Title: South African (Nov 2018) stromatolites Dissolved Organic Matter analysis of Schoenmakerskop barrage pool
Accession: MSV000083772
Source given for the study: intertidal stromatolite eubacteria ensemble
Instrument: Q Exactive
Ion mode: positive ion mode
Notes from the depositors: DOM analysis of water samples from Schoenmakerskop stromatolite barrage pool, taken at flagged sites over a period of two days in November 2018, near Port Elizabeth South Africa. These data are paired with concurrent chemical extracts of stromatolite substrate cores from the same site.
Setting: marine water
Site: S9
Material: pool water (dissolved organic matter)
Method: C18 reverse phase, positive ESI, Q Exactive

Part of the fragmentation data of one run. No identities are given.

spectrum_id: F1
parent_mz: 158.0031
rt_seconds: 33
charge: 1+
mz: [78.997,97.008,106.992,111.968,120.024,125.002,130.008,148.018,158.003]
intensity: [1263,4274,5434,109,155,9999,280,388,267]

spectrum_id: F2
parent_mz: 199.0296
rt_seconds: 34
mz: [78.997,84.960,97.008,102.970,106.992,125.003,130.008,130.017,140.047,148.018,158.003,176.013,188.973]
intensity: [356,482,1727,135,4260,9999,193,227,153,295,4633,2988,272]

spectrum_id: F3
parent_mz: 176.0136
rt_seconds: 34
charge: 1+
mz: [78.997,97.008,106.992,120.024,125.003,130.008,130.017,148.018,158.003,176.013]
intensity: [409,2282,3713,115,9999,232,201,535,2237,1618]

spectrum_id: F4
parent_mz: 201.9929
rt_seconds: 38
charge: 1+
mz: [78.997,80.948,97.008,102.013,106.992,118.880,120.024,122.019,125.003,130.008,137.998,148.018,150.982,156.009,160.929,168.992,171.034,178.976,196.987,197.007]
intensity: [1164,118,8017,286,125,316,3073,144,189,6122,114,9999,155,167,114,217,245,250,194,126]

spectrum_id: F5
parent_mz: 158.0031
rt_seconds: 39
mz: [78.997,84.081,97.008,98.035,98.060,98.071,98.079,102.092,106.992,112.075,120.023,123.117,125.003,126.092,126.103,130.008,140.071,140.107,148.019,158.003]
intensity: [874,195,3942,113,353,143,111,174,4626,160,116,178,9999,113,400,251,114,151,357,215]

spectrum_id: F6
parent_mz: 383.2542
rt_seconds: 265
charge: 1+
mz: [109.065,172.097,189.091,189.124,215.106,241.122,245.116,273.114,291.124,301.109,301.144,315.192,319.121,337.128,347.113,347.150,351.116,351.155,365.125,365.166,366.160,383.256]
intensity: [5229,4956,5078,8027,5297,4714,5014,5463,5707,7304,6567,5229,9999,6391,5912,7470,5087,7485,7875,7568,5839,9096]

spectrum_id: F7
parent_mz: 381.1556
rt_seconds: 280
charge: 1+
mz: [145.101,157.101,173.096,189.091,201.091,215.107,229.122,243.100,257.116,271.133,275.129,289.144,299.128,303.125,317.139,335.151,345.134,345.171,349.139,363.147,364.139,381.158]
intensity: [2603,2764,2783,2560,2600,3677,3251,2721,3715,4499,2721,2800,4703,2697,6312,3846,5276,3249,4112,7962,3263,9999]

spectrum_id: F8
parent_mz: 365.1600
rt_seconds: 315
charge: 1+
mz: [107.086,109.065,152.071,164.071,182.081,187.054,213.127,227.106,241.122,255.137,259.133,273.150,283.133,287.130,301.114,301.145,304.190,319.155,329.139,333.144,347.151,365.162]
intensity: [2790,2651,4284,5805,3061,3332,3615,2683,2929,2934,3142,3178,3352,3081,2959,6176,2998,4218,4982,5449,7738,9999]

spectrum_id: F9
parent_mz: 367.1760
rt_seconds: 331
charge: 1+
mz: [107.086,109.065,151.075,171.117,173.096,215.107,229.122,243.101,243.138,257.117,257.154,285.148,289.108,303.124,303.160,321.133,321.170,331.154,335.117,349.129,349.165,367.175]
intensity: [4743,5351,4704,4724,5493,5825,5483,5507,5209,4934,6083,6083,7978,6108,8354,4638,5698,9999,4714,5615,9955,7402]

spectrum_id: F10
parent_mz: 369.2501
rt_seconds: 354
mz: [107.086,123.081,133.101,135.080,137.096,163.075,187.111,203.106,217.122,231.102,245.117,259.133,273.113,287.128,291.123,305.139,333.133,333.169,334.172,351.141,352.143,369.254]
intensity: [3300,3178,2998,3344,2983,4914,3047,3401,3037,3213,4445,3833,3493,3698,3742,4487,3947,3242,4030,4912,4729,9999]

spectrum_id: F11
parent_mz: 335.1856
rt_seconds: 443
mz: [81.070,84.081,95.086,107.086,109.065,121.101,123.080,125.096,141.091,145.101,151.075,159.117,163.112,187.112,243.138,257.153,271.169,289.179,299.164,317.138,317.174,335.184]
intensity: [4505,4774,2897,4806,5376,2969,2935,3119,5798,3039,4237,2974,3289,3107,3443,3116,4337,3094,3811,3132,7284,9999]

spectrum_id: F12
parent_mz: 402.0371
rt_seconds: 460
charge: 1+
mz: [95.049,95.085,99.044,107.086,109.065,109.101,119.086,149.096,167.070,181.086,227.090,229.122,247.133,275.128,289.144,307.154,321.134,335.149,339.217,353.122,353.160,367.175]
intensity: [4262,4204,6371,5053,4431,5976,4841,4243,7753,7079,4284,4646,4812,5283,4296,7035,4604,7094,4445,5141,9999,6127]

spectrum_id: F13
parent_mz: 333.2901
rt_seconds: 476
mz: [81.070,93.070,95.086,105.070,107.086,109.101,114.091,119.085,121.101,131.118,133.101,135.080,137.096,145.101,147.117,165.091,269.154,273.148,287.164,315.159,315.196,333.293]
intensity: [6411,4193,6952,5103,6445,7868,7136,6468,4847,9792,9999,4933,4121,4642,4498,4167,4147,4366,4928,9239,8127,4285]

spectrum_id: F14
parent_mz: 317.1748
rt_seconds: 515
mz: [81.070,86.096,95.085,107.085,109.101,119.086,131.085,133.101,135.080,145.101,146.117,161.096,163.075,165.091,206.126,215.107,257.153,268.126,285.148,299.164,299.200,317.174]
intensity: [2325,2490,1994,2522,1925,2661,1981,2274,3125,2517,2389,2295,2440,2196,2162,1921,2551,2510,4108,2998,2418,9999]

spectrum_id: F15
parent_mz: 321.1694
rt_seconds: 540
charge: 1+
mz: [81.070,93.070,95.085,100.076,107.085,109.065,109.101,117.102,119.085,121.101,133.101,135.117,145.101,159.117,187.112,229.123,243.138,261.148,289.143,303.159,303.196,321.168]
intensity: [8977,5946,9742,8047,7829,4785,8264,9999,6985,7618,5577,6457,5877,5798,4511,4541,5662,6236,7117,5280,5471,9122]

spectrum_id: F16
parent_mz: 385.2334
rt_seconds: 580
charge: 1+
mz: [81.070,93.070,95.049,95.086,105.070,107.086,109.065,109.101,118.050,119.085,121.065,121.101,123.080,131.086,133.101,135.081,145.101,149.096,161.096,268.191,325.178,385.238]
intensity: [7232,4934,4609,9999,5423,7162,6011,7960,4564,5793,3852,5888,4313,3696,4358,5209,4979,4518,4786,8227,3803,7376]

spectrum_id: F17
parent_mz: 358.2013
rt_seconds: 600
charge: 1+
mz: [81.070,85.065,91.054,93.070,95.085,105.070,107.086,109.101,119.086,121.101,133.101,135.080,135.117,147.117,171.117,177.127,217.122,253.107,277.143,291.195,295.171,309.169]
intensity: [8334,7309,8051,4384,9023,3728,5634,6293,5488,5458,6474,4008,4804,3935,3899,7944,4138,9999,7192,5971,4851,4467]

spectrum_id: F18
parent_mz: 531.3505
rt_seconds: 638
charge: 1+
mz: [81.070,85.065,93.070,95.086,105.070,107.086,109.065,109.101,119.086,121.065,123.080,123.117,133.101,135.080,137.096,145.101,147.117,149.096,151.075,159.117,171.117,531.343]
intensity: [3989,1813,2702,4216,2486,3073,2646,3974,3217,1905,1791,1749,2419,2348,2008,2739,1795,2016,1687,1694,2090,9999]

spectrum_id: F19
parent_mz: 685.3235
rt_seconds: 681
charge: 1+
mz: [75.045,79.054,88.087,108.075,130.144,253.160,389.662,498.551,567.261,579.260,595.254,611.284,685.324]
intensity: [688,421,435,478,465,545,652,585,1625,625,1267,1339,9999]

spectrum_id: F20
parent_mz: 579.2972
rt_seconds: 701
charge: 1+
mz: [81.070,83.086,89.060,93.070,95.049,95.085,109.065,109.101,121.101,123.116,125.096,133.086,145.101,147.117,149.097,149.132,177.112,447.221,517.954,534.260,547.270,579.297]
intensity: [732,420,1087,552,444,515,499,511,355,530,424,496,359,511,320,395,318,871,378,1119,679,9999]
